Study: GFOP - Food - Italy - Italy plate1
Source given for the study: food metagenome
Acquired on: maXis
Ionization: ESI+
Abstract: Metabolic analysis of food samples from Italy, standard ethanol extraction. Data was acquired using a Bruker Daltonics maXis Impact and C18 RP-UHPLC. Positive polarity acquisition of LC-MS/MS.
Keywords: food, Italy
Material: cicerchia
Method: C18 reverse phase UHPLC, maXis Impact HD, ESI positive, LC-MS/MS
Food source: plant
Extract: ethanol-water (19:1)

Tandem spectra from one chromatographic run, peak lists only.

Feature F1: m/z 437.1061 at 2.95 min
m/z  Rel. Int.
92.0492  4.8
108.0450  11.8
123.0779  4.1
124.0868  25.7
156.0103  25.1
186.0338  12.8
198.0491  4.3
204.0425  35.4
205.0458  4.2
279.0908  60.1
280.0951  7.0
298.0674  9.4
307.0717  5.0
317.0396  12.5
335.0491  37.1
336.0508  5.4
353.0608  21.5
371.0692  100.0
372.0706  15.3
373.0634  8.5
391.0786  3.3
392.1557  6.6

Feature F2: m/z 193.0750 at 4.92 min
m/z  Rel. Int.
95.0588  58.0
96.0670  80.9
123.0787  100.0
135.0463  37.6
184.0855  34.4

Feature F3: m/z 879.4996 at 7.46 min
m/z  Rel. Int.
283.0180  45.0
284.0237  5.3
286.9901  67.3
287.9960  4.4
304.9992  8.3
599.5029  16.0
600.5100  10.1
622.4872  4.2
877.4811  6.2
879.4972  100.0

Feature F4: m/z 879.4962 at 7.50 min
m/z  Rel. Int.
184.0755  4.5
283.0188  44.6
286.9904  83.8
287.9913  5.2
304.9979  7.2
575.5021  6.1
599.4989  8.7
600.5014  7.9
877.4817  4.8
879.4999  100.0

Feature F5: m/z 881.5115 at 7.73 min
m/z  Rel. Int.
184.0751  5.5
283.0177  100.0
284.0191  8.0
286.9894  33.2
305.0031  5.2
599.5071  12.1
600.5123  5.9
601.2626  3.3
601.5053  3.5
621.4802  9.7
879.4969  48.5
881.5133  33.6

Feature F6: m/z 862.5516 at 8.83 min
m/z  Rel. Int.
263.2350  7.5
265.2523  6.2
283.0186  47.4
284.0209  13.4
285.0255  8.6
337.2708  4.0
339.2883  3.2
575.5021  11.8
576.5048  10.4
577.5146  6.6
598.4830  3.2
599.4991  3.6
601.5187  100.0
602.5226  40.4
603.5295  11.1
858.5188  4.9
859.5226  11.8
860.5264  3.3

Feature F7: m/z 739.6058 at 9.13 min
m/z  Rel. Int.
95.0857  3.2
123.1159  4.9
184.0730  100.0
185.0746  4.3
263.2371  6.8
306.2790  6.6
337.2750  5.8
381.2969  75.6
382.2976  18.9
383.3034  3.6
597.4885  6.1
599.5043  96.1
600.5059  39.3
601.5128  7.0

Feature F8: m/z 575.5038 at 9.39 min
m/z  Rel. Int.
95.0841  13.8
109.1015  8.0
123.1140  9.8
133.0960  5.7
135.1156  5.8
137.1339  5.5
149.1300  7.5
151.1466  5.8
239.2351  15.0
240.2416  5.5
263.2336  14.5
575.5019  100.0

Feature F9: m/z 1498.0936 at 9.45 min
m/z  Rel. Int.
184.0725  80.8
185.0756  4.3
782.5699  100.0
783.5740  48.6
784.5781  11.5

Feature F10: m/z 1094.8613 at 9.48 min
m/z  Rel. Int.
496.3585  100.0
497.3606  32.0
498.3639  9.9
599.5032  3.1
1094.8541  46.9

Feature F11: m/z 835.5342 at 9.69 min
m/z  Rel. Int.
184.0723  54.1
239.2359  4.1
263.2362  5.6
313.2747  4.4
575.5031  100.0
576.5072  41.3
577.5115  11.1

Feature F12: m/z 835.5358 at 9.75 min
m/z  Rel. Int.
95.0860  3.3
184.0726  39.0
239.2363  4.5
263.2390  4.8
313.2731  3.1
575.5035  100.0
576.5068  34.7
577.5106  10.0

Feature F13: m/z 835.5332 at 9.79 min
m/z  Rel. Int.
95.0865  4.0
184.0722  37.6
239.2355  5.8
263.2378  4.1
313.2740  4.1
575.5031  100.0
576.5060  40.8
577.5123  9.4

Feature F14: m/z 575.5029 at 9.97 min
m/z  Rel. Int.
81.0726  5.6
573.4965  100.0
575.5067  52.4

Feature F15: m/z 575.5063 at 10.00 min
m/z  Rel. Int.
239.2338  3.2
573.4978  100.0
575.5050  28.3

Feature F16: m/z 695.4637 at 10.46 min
m/z  Rel. Int.
81.0705  3.6
109.1015  5.1
120.9666  13.1
121.1020  3.0
123.1149  7.6
135.1181  3.6
137.1314  5.7
149.1308  3.1
155.0089  6.1
239.2362  4.5
245.2253  4.1
263.2368  14.0
265.2512  9.3
337.2733  9.3
339.2878  7.6
439.2162  4.0
523.4745  3.6
559.4696  4.8
575.5041  37.2
576.5073  10.4
577.5106  4.1
597.4890  38.5
598.4877  13.0
599.5025  27.1
600.5059  8.8
601.5195  100.0
602.5250  14.2
695.4620  24.6

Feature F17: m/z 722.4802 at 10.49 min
m/z  Rel. Int.
109.1004  5.9
120.9653  32.1
135.1164  4.7
137.1282  4.3
161.1318  3.5
164.0081  4.0
247.2401  3.7
263.2375  6.5
265.2613  4.0
439.2208  7.4
441.2420  5.3
457.2285  3.9
459.2490  3.7
539.5164  6.5
577.5150  6.6
585.4797  5.4
599.5043  6.5
600.5105  3.8
601.5189  79.1
602.5258  28.5
603.5295  9.9
621.4876  17.0
622.4871  6.2
623.5012  100.0
624.5020  40.9
625.5045  8.8
719.4590  5.8
722.4795  27.2

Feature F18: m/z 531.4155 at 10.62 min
m/z  Rel. Int.
98.0692  4.2
101.0704  100.0
167.0704  10.2
168.0737  3.4
193.0814  3.1
207.1031  3.1
277.1768  3.1
431.3535  24.1
432.3519  5.1

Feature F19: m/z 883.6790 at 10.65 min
m/z  Rel. Int.
187.0361  45.8
188.0400  5.2
205.0461  4.2
283.0201  18.8
453.3340  100.0
454.3379  30.8
455.3421  5.8
601.5157  4.9
623.5046  3.2
717.4442  3.3

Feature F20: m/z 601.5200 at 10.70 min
m/z  Rel. Int.
95.0859  9.9
121.1015  8.7
123.1161  5.7
149.1308  5.9
263.2336  5.7
298.3084  5.9
601.5241  100.0

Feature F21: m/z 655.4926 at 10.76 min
m/z  Rel. Int.
319.2253  3.6
655.4916  100.0

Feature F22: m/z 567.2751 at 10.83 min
m/z  Rel. Int.
172.0501  5.5
267.2633  4.0
282.2810  32.9
283.2790  5.3
299.3068  8.5
309.3257  4.0
310.3100  29.2
311.3109  7.3
327.3374  6.0
328.3378  4.6
438.3484  100.0
439.3513  39.9
440.3541  6.0
564.6158  9.5
565.6116  6.6

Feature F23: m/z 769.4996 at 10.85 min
m/z  Rel. Int.
184.0728  55.6
195.0028  100.0
196.0053  4.2
575.5074  16.1
576.5030  7.4
597.4861  8.9
766.5339  4.3
769.4997  25.2

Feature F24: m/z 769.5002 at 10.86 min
m/z  Rel. Int.
184.0720  45.6
185.0766  3.3
195.0020  100.0
196.0045  4.9
575.5034  20.2
576.5103  8.2
597.4878  9.7
598.4829  3.7
769.4984  28.3

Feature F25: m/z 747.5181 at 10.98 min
m/z  Rel. Int.
85.0999  4.0
109.1015  3.4
184.0729  61.8
185.0758  5.1
239.2384  6.3
263.2363  4.6
313.2735  7.0
337.2726  10.6
575.5035  100.0
576.5073  43.7
577.5106  11.4
603.5248  4.4
744.4667  8.2
744.5573  3.0

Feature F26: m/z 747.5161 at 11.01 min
m/z  Rel. Int.
109.1007  3.9
184.0725  37.3
185.0777  3.7
239.2361  5.7
263.2370  6.6
313.2718  3.5
337.2716  8.1
575.5037  100.0
576.5068  34.4
577.5118  8.5
603.5312  3.5
744.4606  8.1
745.4683  3.2

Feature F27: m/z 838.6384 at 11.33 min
m/z  Rel. Int.
146.9772  1.8
184.0712  2.6
575.5054  1.6
577.5166  5.2
578.5193  1.4
597.4871  1.3
599.4996  2.5
671.5403  1.2
721.4813  3.3
722.4867  1.2
780.5576  7.7
781.5526  2.9
782.5574  1.2
784.4808  1.8
835.6469  1.2
836.6688  1.2
838.6393  100.0

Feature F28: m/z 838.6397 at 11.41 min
m/z  Rel. Int.
184.0752  5.7
561.3063  1.9
576.5168  1.7
577.5186  6.1
578.5330  1.9
597.4915  2.2
599.4966  3.5
721.4820  4.0
780.5508  14.3
781.5571  6.1
835.6049  1.9
838.6401  100.0

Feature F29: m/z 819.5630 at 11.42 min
m/z  Rel. Int.
184.0730  5.2
245.2281  3.1
250.2505  2.4
262.2505  7.6
263.2387  3.7
280.2633  12.7
281.2639  3.0
298.2729  9.0
316.2911  2.3
356.3493  3.0
357.3594  3.3
535.2868  9.5
536.2796  2.3
539.3188  5.5
600.5743  1.9
618.5815  6.5
619.5856  3.9
636.5920  38.6
637.5967  21.3
638.5950  3.7
643.5367  2.1
653.5283  2.0
654.6030  19.5
655.5491  3.8
655.6034  9.8
656.6036  3.6
817.5850  2.6
819.5610  100.0

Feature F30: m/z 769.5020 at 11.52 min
m/z  Rel. Int.
146.9802  5.3
164.0055  5.5
176.9920  3.3
184.0728  72.8
195.0016  100.0
196.0048  6.8
575.5032  23.4
576.5107  7.0
577.5113  4.2
597.4837  10.1
598.4958  4.2
625.5189  4.7
721.4799  3.2
758.5713  4.0
759.5792  3.2
766.5374  7.4
767.5481  3.1
769.4954  33.2

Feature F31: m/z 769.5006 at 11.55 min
m/z  Rel. Int.
146.9830  7.5
184.0730  57.8
185.0754  3.7
195.0021  100.0
196.0067  4.0
575.5025  20.8
576.5060  6.7
597.4809  14.6
598.4841  6.7
599.4978  4.8
603.5363  3.2
721.4777  4.1
758.5655  7.2
766.5286  7.1
769.4995  28.4

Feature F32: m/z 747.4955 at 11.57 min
m/z  Rel. Int.
111.1167  5.3
124.9981  4.0
148.9968  100.0
167.0086  5.6
184.0728  91.6
185.0733  8.3
263.2356  8.1
265.2511  6.6
313.2743  4.6
439.2212  4.0
467.2547  9.1
489.3616  5.4
575.5015  24.9
576.5089  10.9
599.5057  18.7
600.5083  13.1
601.5162  5.3
603.5352  59.4
604.5344  24.5
605.5430  8.2
621.4850  72.1
622.4894  36.7
623.4876  4.4
639.4989  4.8
744.5663  6.4
745.5946  22.2
747.4957  90.4

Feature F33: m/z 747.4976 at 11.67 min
m/z  Rel. Int.
123.1160  6.7
148.9959  55.9
184.0715  50.6
185.0729  6.7
263.2377  10.0
265.2560  9.5
308.2974  8.6
489.3511  9.4
575.5062  26.8
576.5132  8.6
577.5169  7.7
599.5025  18.8
600.5042  5.4
603.5369  55.0
604.5408  32.6
605.5514  6.8
621.4898  46.4
622.4854  22.5
623.4896  7.4
744.5492  7.3
745.4858  6.8
745.5970  100.0
747.4956  45.5

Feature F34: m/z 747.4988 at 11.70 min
m/z  Rel. Int.
148.9968  50.4
184.0725  58.1
195.0945  5.3
265.2500  14.7
308.2953  6.4
339.2855  9.7
467.2531  10.1
468.2489  5.7
489.3588  11.3
490.3608  6.9
575.5098  27.2
576.5055  17.3
577.5082  5.7
599.5033  16.2
600.5033  9.9
603.5352  100.0
604.5375  57.3
605.5409  18.1
621.4873  33.9
622.4889  25.8
744.5662  5.7
745.5944  60.9
747.4966  36.8

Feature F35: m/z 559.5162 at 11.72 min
m/z  Rel. Int.
557.4995  5.8
559.5157  100.0

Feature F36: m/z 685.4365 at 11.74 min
m/z  Rel. Int.
553.3334  0.6
685.4360  100.0

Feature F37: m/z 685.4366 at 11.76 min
m/z  Rel. Int.
685.4371  100.0

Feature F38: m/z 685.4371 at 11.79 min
m/z  Rel. Int.
685.4370  100.0

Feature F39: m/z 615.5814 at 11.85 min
m/z  Rel. Int.
612.5228  0.5
615.5799  100.0

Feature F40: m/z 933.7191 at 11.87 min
m/z  Rel. Int.
319.2229  3.3
320.2281  2.0
613.4769  1.5
637.4835  9.6
638.4857  3.5
639.5041  1.8
653.4777  6.9
655.4823  3.1
762.5047  6.9
763.5053  3.5
764.5126  2.4
780.5502  2.2
781.5708  2.1
929.7213  2.0
933.7170  100.0

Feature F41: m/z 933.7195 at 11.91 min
m/z  Rel. Int.
319.2269  3.1
337.2333  2.4
637.4803  7.7
638.4824  3.7
639.4991  2.0
653.4796  2.8
654.4816  1.9
655.4858  2.1
762.4988  4.2
763.5085  1.9
781.5621  1.2
931.7294  1.7
933.7169  100.0

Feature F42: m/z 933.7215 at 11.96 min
m/z  Rel. Int.
319.2268  2.8
337.2330  3.6
637.4809  10.1
638.4796  3.3
653.4735  3.0
654.4751  2.1
655.4885  4.2
762.4921  3.1
763.5049  2.9
933.7161  100.0

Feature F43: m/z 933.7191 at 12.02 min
m/z  Rel. Int.
164.0078  2.5
319.2261  6.7
337.2346  2.1
637.4892  5.7
638.4810  3.4
653.4791  2.1
762.5030  5.6
763.5102  7.6
780.5485  3.2
933.7184  100.0

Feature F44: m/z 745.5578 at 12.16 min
m/z  Rel. Int.
81.0703  3.6
83.0855  3.0
109.0999  4.8
120.9675  7.1
121.0991  4.0
135.1156  5.7
137.1328  3.7
148.9964  11.6
164.0090  16.9
184.0717  12.7
247.2368  4.4
265.2515  12.3
308.2937  8.5
339.2903  7.4
578.5128  4.3
579.5262  12.1
599.5076  5.7
600.5041  9.0
601.5096  18.4
603.5355  100.0
603.6053  3.6
604.5388  47.4
605.5482  8.1
621.4918  5.8
699.4836  6.2
742.5189  14.7
743.4702  3.2
743.5599  3.0

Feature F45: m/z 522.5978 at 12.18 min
m/z  Rel. Int.
255.2299  4.0
270.2794  94.9
271.2840  7.6
283.2635  100.0
284.2664  10.7
288.2903  10.0
522.5977  44.5

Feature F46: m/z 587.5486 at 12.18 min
m/z  Rel. Int.
586.5288  5.7
587.5486  100.0

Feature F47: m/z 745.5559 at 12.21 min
m/z  Rel. Int.
120.9642  3.5
148.9971  4.9
164.0085  13.1
165.0068  3.0
184.0707  11.4
265.2535  12.1
308.2962  9.4
339.2939  6.6
579.5252  6.9
599.5078  6.1
600.5110  5.9
601.5132  14.5
603.5360  100.0
604.5400  33.8
605.5439  7.0
621.4902  7.9
622.4868  3.6
742.5220  8.1
743.4688  5.2
743.5420  4.5

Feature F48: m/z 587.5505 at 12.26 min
m/z  Rel. Int.
585.5262  11.4
587.5490  100.0

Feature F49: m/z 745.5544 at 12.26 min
m/z  Rel. Int.
120.9649  7.6
121.1008  5.3
135.1158  4.6
148.9960  5.5
164.0065  10.4
184.0698  4.5
247.2396  4.5
265.2513  12.3
308.2958  4.1
309.2992  3.2
339.2923  5.4
575.5027  3.1
578.5204  6.5
579.5237  6.3
599.5076  4.7
600.5093  4.7
601.5112  13.5
603.5375  100.0
604.5389  49.2
605.5444  10.9
621.4831  7.3
622.4868  3.0
676.5953  6.8
677.5900  5.3
742.5316  10.6
743.5463  4.3

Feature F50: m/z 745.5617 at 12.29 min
m/z  Rel. Int.
120.9671  6.9
148.9969  11.6
164.0096  5.6
184.0715  7.7
247.2432  4.7
265.2491  6.2
266.2540  4.7
308.2933  7.4
339.2873  7.3
575.5073  3.8
578.5219  4.7
579.5257  5.1
599.5068  4.3
600.5072  9.1
601.5120  14.0
602.5106  3.8
603.5345  100.0
604.5369  37.9
605.5388  10.3
621.4863  7.7
676.5825  4.2
699.4819  7.4
742.5286  10.9
743.4642  3.3
743.5280  4.7

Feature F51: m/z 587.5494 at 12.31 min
m/z  Rel. Int.
115.9606  4.3
585.5353  10.8
587.5511  100.0
